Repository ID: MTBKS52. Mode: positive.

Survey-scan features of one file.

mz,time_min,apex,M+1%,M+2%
113.021,11.94,2.5e1,-,-
151.093,11.94,5.1e0,-,-
182.973,11.95,4.3e1,-,-
243.894,11.95,1.6e1,-,-
394.348,11.95,5.1e0,-,-
366.330,11.96,4.5e1,-,-
380.333,11.96,3.2e1,-,-
140.958,11.96,1.4e1,-,-
100.013,11.97,2.0e1,-,-
498.394,11.97,1.6e1,-,-
160.985,11.97,5.1e0,-,-
379.311,11.97,4.5e1,-,-
396.337,11.97,3.1e1,-,-
402.293,11.98,2.1e1,-,-
313.249,11.98,2.0e1,-,-
153.963,11.98,1.0e1,-,-
149.993,11.98,7.6e0,-,-
424.362,11.99,2.0e1,-,-
201.013,11.99,1.4e1,-,-
580.315,11.99,7.1e0,-,-
314.917,11.99,7.1e0,-,-
410.348,12.00,3.0e1,-,-
111.521,12.00,3.0e1,-,-
381.348,12.00,1.1e1,-,-
277.185,12.01,1.5e1,-,-
138.982,12.02,1.7e1,-,-
130.009,12.02,5.4e0,-,-
371.292,12.03,1.8e1,-,-
111.983,12.03,1.1e1,-,-
154.994,12.04,3.3e1,-,-
241.891,12.04,2.5e1,-,-
201.009,12.05,2.0e1,-,-
349.303,12.05,1.7e1,-,-
258.884,12.05,7.1e0,-,-
114.971,12.05,6.1e0,-,-
528.425,12.06,1.5e1,-,-
130.970,12.07,1.6e1,-,-
151.982,12.07,9.1e0,-,-
110.958,12.07,6.1e0,-,-
182.977,12.08,4.5e1,-,-
114.017,12.08,9.1e0,-,-
109.520,12.08,5.1e0,-,-
484.385,12.08,2.3e1,-,-
416.323,12.08,1.2e1,-,-
137.971,12.08,1.2e1,-,-
112.971,12.08,9.5e0,-,-
114.965,12.09,1.0e1,-,-
371.280,12.10,2.1e1,-,-
149.990,12.10,7.1e0,-,-
101.513,12.10,7.1e0,-,-
503.378,12.11,5.1e0,-,-
143.961,12.12,2.7e1,-,-
128.954,12.12,2.1e1,-,-
115.968,12.13,3.0e1,-,-
140.995,12.13,3.0e1,-,-
142.993,12.14,1.1e1,-,-
126.972,12.15,1.0e1,-,-
401.299,12.16,4.6e1,-,-
178.992,12.16,1.3e1,-,-
100.966,12.16,8.1e0,-,-
528.432,12.17,1.4e1,-,-
498.389,12.17,1.3e1,-,-
446.319,12.17,7.1e0,-,-
241.889,12.18,2.5e1,-,-
100.959,12.18,5.1e0,-,-
410.356,12.19,2.7e1,-,-
243.895,12.19,1.6e1,-,-
454.292,12.19,1.9e1,-,-
102.132,12.19,7.1e0,-,-
137.969,12.20,1.5e1,-,-
117.965,12.20,1.2e1,-,-
327.249,12.20,1.1e1,-,-
153.951,12.20,7.7e0,-,-
357.268,12.21,3.7e1,-,-
303.895,12.21,6.1e0,-,-
142.987,12.23,1.5e1,-,-
101.012,12.23,9.0e0,-,-
125.970,12.24,1.2e1,-,-
108.967,12.24,1.0e1,-,-
128.958,12.24,1.9e1,-,-
245.884,12.24,6.1e0,-,-
158.964,12.25,2.9e1,-,-
163.993,12.25,6.1e0,-,-
154.975,12.26,3.9e1,-,-
111.983,12.26,1.0e1,-,-
196.003,12.26,1.0e1,-,-
223.992,12.28,2.6e1,-,-
102.096,12.29,1.8e1,-,-
201.004,12.29,1.3e1,-,-
497.340,12.30,2.5e1,-,-
125.962,12.30,1.0e1,-,-
101.511,12.30,7.8e0,-,-
166.999,12.30,6.1e0,-,-
109.523,12.30,6.0e0,-,-
349.303,12.33,1.0e1,-,-
179.002,12.34,1.0e1,-,-
101.071,12.34,7.1e0,-,-
241.896,12.35,2.3e1,-,-
163.998,12.35,7.1e0,-,-
113.018,12.35,2.6e1,-,-
125.970,12.35,1.3e1,-,-
498.389,12.35,8.1e0,-,-
143.966,12.36,4.5e1,-,-
140.959,12.36,1.9e1,-,-
117.962,12.36,1.1e1,-,-
140.998,12.37,3.5e1,-,-
126.976,12.37,8.9e0,-,-
224.987,12.38,6.1e0,-,-
239.895,12.40,6.6e0,-,-
101.074,12.40,1.0e1,-,-
241.889,12.41,2.5e1,-,-
243.885,12.41,2.0e1,-,-
101.012,12.41,7.1e0,-,-
174.962,12.41,5.3e0,-,-
158.970,12.42,3.3e1,-,-
201.011,12.42,1.5e1,-,-
114.018,12.42,8.1e0,-,-
185.997,12.43,8.1e0,-,-
138.979,12.44,1.5e1,-,-
124.960,12.45,9.1e0,-,-
125.971,12.46,1.4e1,-,-
153.957,12.46,8.7e0,-,-
101.513,12.46,7.1e0,-,-
147.971,12.46,6.1e0,-,-
156.993,12.46,1.9e1,-,-
145.960,12.46,1.8e1,-,-
600.473,12.46,6.1e0,-,-
139.025,12.46,5.1e0,-,-
100.013,12.47,1.4e1,-,-
178.993,12.47,1.0e1,-,-
167.995,12.47,6.1e0,-,-
205.087,12.48,8.1e0,-,-
112.968,12.50,9.1e0,-,-
165.992,12.51,2.5e1,-,-
102.510,12.51,7.1e0,-,-
158.967,12.51,2.8e1,-,-
213.891,12.51,7.1e0,-,-
101.072,12.52,1.9e1,-,-
110.956,12.52,5.1e0,-,-
185.989,12.54,9.1e0,-,-
101.508,12.55,1.1e1,-,-
242.899,12.55,6.4e0,-,-
112.520,12.56,2.7e1,-,-
128.954,12.57,2.1e1,14,-
201.018,12.57,1.2e1,-,-
111.984,12.57,8.5e0,-,-
274.902,12.57,6.1e0,-,-
130.967,12.58,9.1e0,-,-
165.989,12.60,2.5e1,-,-
108.965,12.60,5.1e0,-,-
512.413,12.61,1.5e1,-,-
451.376,12.61,1.0e1,-,-
125.966,12.61,9.1e0,-,-
429.324,12.62,1.8e1,-,-
110.970,12.62,8.7e0,-,-
125.966,12.62,9.1e0,-,-
354.950,12.62,8.1e0,-,-
138.981,12.64,2.0e1,-,-
142.999,12.64,1.1e1,-,-
258.904,12.64,1.0e1,-,-
103.960,12.64,5.1e0,-,-
205.086,12.65,6.1e0,-,-
108.519,12.65,5.1e0,-,-
159.969,12.67,9.6e0,-,-
565.207,12.67,9.1e0,-,-
223.992,12.68,3.1e1,-,-
468.394,12.68,2.1e1,-,-
509.292,12.68,1.2e1,-,-
124.966,12.68,1.1e1,-,-
158.971,12.69,2.9e1,-,-
100.015,12.69,1.5e1,-,-
154.967,12.70,2.4e1,-,-
145.960,12.70,1.9e1,-,-
101.508,12.71,1.1e1,-,-
451.351,12.71,9.1e0,-,-
100.963,12.71,9.1e0,-,-
109.524,12.71,6.1e0,-,-
108.025,12.71,5.1e0,-,-
113.519,12.72,5.1e0,-,-
473.353,12.73,2.2e1,-,-
142.994,12.73,1.5e1,-,-
100.015,12.73,1.5e1,-,-
112.969,12.73,1.0e1,-,-
141.000,12.74,3.3e1,-,-
124.961,12.74,1.3e1,-,-
159.963,12.74,7.1e0,-,-
125.970,12.76,1.5e1,-,-
195.997,12.76,1.1e1,-,-
282.910,12.76,8.1e0,-,-
102.037,12.76,5.1e0,-,-
100.956,12.76,5.1e0,-,-
140.961,12.77,1.6e1,-,-
408.375,12.78,7.1e0,-,-
115.967,12.79,2.6e1,-,-
111.523,12.79,4.6e1,-,-
100.014,12.79,1.6e1,-,-
314.921,12.79,8.1e0,-,-
110.522,12.79,7.1e0,-,-
112.520,12.80,2.9e1,-,-
380.337,12.80,5.1e0,-,-
